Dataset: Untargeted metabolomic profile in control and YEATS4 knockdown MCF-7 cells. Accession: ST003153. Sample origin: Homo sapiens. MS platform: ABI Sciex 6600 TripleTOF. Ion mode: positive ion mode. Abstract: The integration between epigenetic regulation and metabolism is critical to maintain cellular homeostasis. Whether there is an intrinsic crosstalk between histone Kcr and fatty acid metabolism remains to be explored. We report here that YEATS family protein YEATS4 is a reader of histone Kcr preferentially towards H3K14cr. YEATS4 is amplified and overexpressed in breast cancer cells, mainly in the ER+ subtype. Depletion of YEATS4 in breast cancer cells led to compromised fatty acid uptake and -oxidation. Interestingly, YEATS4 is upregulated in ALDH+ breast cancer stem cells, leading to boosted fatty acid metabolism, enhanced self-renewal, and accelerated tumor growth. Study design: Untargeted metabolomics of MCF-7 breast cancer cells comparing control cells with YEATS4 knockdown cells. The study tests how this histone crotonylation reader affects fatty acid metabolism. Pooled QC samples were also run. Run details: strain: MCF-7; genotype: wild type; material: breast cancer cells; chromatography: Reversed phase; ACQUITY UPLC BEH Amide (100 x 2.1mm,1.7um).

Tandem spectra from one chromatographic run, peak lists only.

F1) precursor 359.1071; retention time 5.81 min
[191.0466,100%]

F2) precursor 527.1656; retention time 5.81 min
[191.0486,72%]
[359.1036,100%]
[381.0899,11%]
[527.1640,20%]

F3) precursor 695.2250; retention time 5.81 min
[191.0486,6%]
[359.1063,21%]
[381.0872,4%]
[527.1608,100%]
[549.1399,9%]
[695.2166,17%]

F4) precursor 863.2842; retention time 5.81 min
[359.0983,5%]
[527.1640,98%]
[549.1498,5%]
[695.2166,33%]
[717.2060,19%]
[863.2759,100%]

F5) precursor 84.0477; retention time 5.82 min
[41.0397,23%]
[42.0361,15%]
[56.0524,100%]
[84.0470,43%]

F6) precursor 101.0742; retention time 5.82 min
[41.0397,12%]
[56.0503,100%]
[84.0470,17%]

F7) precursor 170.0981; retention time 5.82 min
[56.0514,21%]
[81.0465,5%]
[83.0617,25%]
[84.0470,100%]
[96.0702,13%]
[97.0784,8%]
[109.0787,7%]
[124.0921,44%]

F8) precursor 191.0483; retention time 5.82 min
[44.0496,5%]
[45.0467,10%]
[54.9844,5%]
[56.0503,10%]
[58.0651,5%]
[62.0640,10%]
[62.9831,57%]
[67.0358,5%]
[81.0478,38%]
[83.0643,24%]
[84.0470,60%]
[96.0715,34%]
[97.0770,10%]
[109.0787,30%]
[124.0921,100%]
[128.0718,10%]
[173.0366,19%]
[191.0447,24%]

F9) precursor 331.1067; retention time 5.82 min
[96.0137,5%]
[124.0076,47%]
[139.0224,5%]
[141.0396,6%]
[185.0303,100%]
[203.0416,6%]
[313.0967,12%]

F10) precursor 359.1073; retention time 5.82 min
[191.0486,100%]

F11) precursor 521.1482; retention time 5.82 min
[191.0466,49%]
[207.0179,4%]
[335.0717,3%]
[353.0810,75%]
[357.0586,8%]
[375.0754,49%]
[521.1537,100%]

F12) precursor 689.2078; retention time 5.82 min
[353.0810,5%]
[375.0699,9%]
[521.1440,100%]
[525.1267,6%]
[543.1329,74%]
[689.2155,84%]

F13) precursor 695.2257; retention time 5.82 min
[359.1089,15%]
[527.1640,100%]
[549.1366,8%]
[695.2203,16%]

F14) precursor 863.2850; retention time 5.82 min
[359.1063,11%]
[527.1640,100%]
[549.1498,4%]
[695.2239,41%]
[717.2060,19%]
[863.2800,94%]

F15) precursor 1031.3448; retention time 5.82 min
[191.0466,1%]
[359.1089,1%]
[527.1608,7%]
[549.1597,1%]
[695.2277,13%]
[717.1984,2%]
[739.1900,1%]
[863.2841,12%]
[864.2919,1%]
[885.2617,10%]
[886.2697,1%]
[958.6871,1%]
[1028.1627,1%]
[1031.3376,100%]

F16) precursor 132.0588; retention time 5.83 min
[41.0397,29%]
[42.0452,6%]
[43.0314,17%]
[44.0505,92%]
[56.0535,29%]
[57.0533,6%]
[58.0705,23%]
[62.9329,12%]
[66.0396,6%]
[68.0510,100%]
[69.0704,6%]
[78.8987,6%]
[84.0483,54%]
[85.0511,12%]
[86.0598,56%]
[90.0581,17%]
[98.9706,6%]
[117.8723,6%]

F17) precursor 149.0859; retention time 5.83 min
[41.0397,11%]
[56.0503,31%]
[57.0543,6%]
[84.0457,100%]
[85.0511,15%]
[86.0507,58%]
[132.0594,5%]

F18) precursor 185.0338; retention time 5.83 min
[45.0354,18%]
[55.9809,18%]
[56.9673,9%]
[58.9800,18%]
[61.0848,18%]
[67.9826,26%]
[72.0808,9%]
[81.9600,18%]
[84.0457,44%]
[85.0485,18%]
[86.0546,18%]
[87.1020,26%]
[96.0150,26%]
[97.9944,26%]
[98.9902,18%]
[102.9740,18%]
[124.0107,100%]
[125.0065,18%]

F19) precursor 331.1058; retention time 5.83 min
[124.0107,62%]
[139.0207,6%]
[141.0363,15%]
[167.0170,5%]
[185.0283,100%]
[203.0395,8%]
[313.0941,15%]
[314.0847,5%]

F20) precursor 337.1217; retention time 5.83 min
[173.0347,8%]
[191.0466,100%]

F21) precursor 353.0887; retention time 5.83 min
[173.0384,6%]
[185.0207,6%]
[188.9931,6%]
[191.0466,100%]
[206.0625,6%]
[207.0118,47%]
[220.0154,6%]
[282.0493,12%]
[292.0758,6%]
[317.0630,9%]
[318.0473,6%]
[335.0742,29%]
[336.0602,16%]
[337.1018,6%]
[353.0862,83%]

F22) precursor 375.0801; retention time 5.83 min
[84.0418,4%]
[86.0976,4%]
[144.8503,4%]
[172.9017,4%]
[175.1282,8%]
[182.0923,4%]
[189.0163,4%]
[191.0505,20%]
[195.0004,4%]
[207.0239,100%]
[217.0611,4%]
[225.0321,4%]
[227.1134,4%]
[228.9258,4%]
[229.0385,4%]
[233.8425,4%]
[244.1511,4%]
[353.0756,8%]

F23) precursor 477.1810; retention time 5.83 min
[185.0283,16%]
[313.0917,26%]
[314.0747,22%]
[331.1037,100%]

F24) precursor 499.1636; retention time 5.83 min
[331.1088,5%]
[353.0862,100%]

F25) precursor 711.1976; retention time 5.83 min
[207.0179,17%]
[353.0888,21%]
[359.1062,19%]
[375.0807,52%]
[381.0981,7%]
[397.0591,7%]
[527.1575,84%]
[543.1295,100%]
[559.1074,7%]
[561.6390,7%]
[565.1282,40%]
[711.2040,27%]

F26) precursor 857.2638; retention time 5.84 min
[359.0982,3%]
[521.1472,10%]
[527.1768,5%]
[543.1263,6%]
[673.2411,5%]
[689.2006,38%]
[693.1910,4%]
[711.1853,69%]
[857.2740,100%]

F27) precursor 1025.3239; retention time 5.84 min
[689.1969,12%]
[711.1853,5%]
[857.2658,13%]
[879.2421,39%]
[1025.3300,100%]

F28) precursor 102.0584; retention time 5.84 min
[41.0415,34%]
[42.0397,17%]
[42.9457,8%]
[43.0572,17%]
[44.0515,17%]
[44.9826,7%]
[45.9368,7%]
[46.9163,7%]
[53.0171,7%]
[53.9967,7%]
[55.0208,7%]
[56.0514,100%]
[57.0543,8%]
[58.0662,85%]
[59.0761,8%]
[60.8905,7%]
[72.0510,8%]
[84.0496,17%]

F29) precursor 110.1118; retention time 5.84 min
[41.0361,5%]
[42.0424,10%]
[45.0656,17%]
[46.0378,26%]
[49.0600,100%]
[72.0534,5%]
[73.0601,23%]
[74.0666,8%]
[93.0866,11%]

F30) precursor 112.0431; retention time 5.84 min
[40.0642,29%]
[41.0388,29%]
[42.0433,33%]
[43.0185,33%]
[44.0151,33%]
[45.0646,33%]
[46.0387,33%]
[47.9092,29%]
[49.0600,67%]
[51.0605,33%]
[70.0644,33%]
[72.0522,33%]
[73.0601,67%]
[74.0666,100%]
[83.0117,33%]
[92.1048,67%]
[93.0866,33%]
[96.0274,33%]
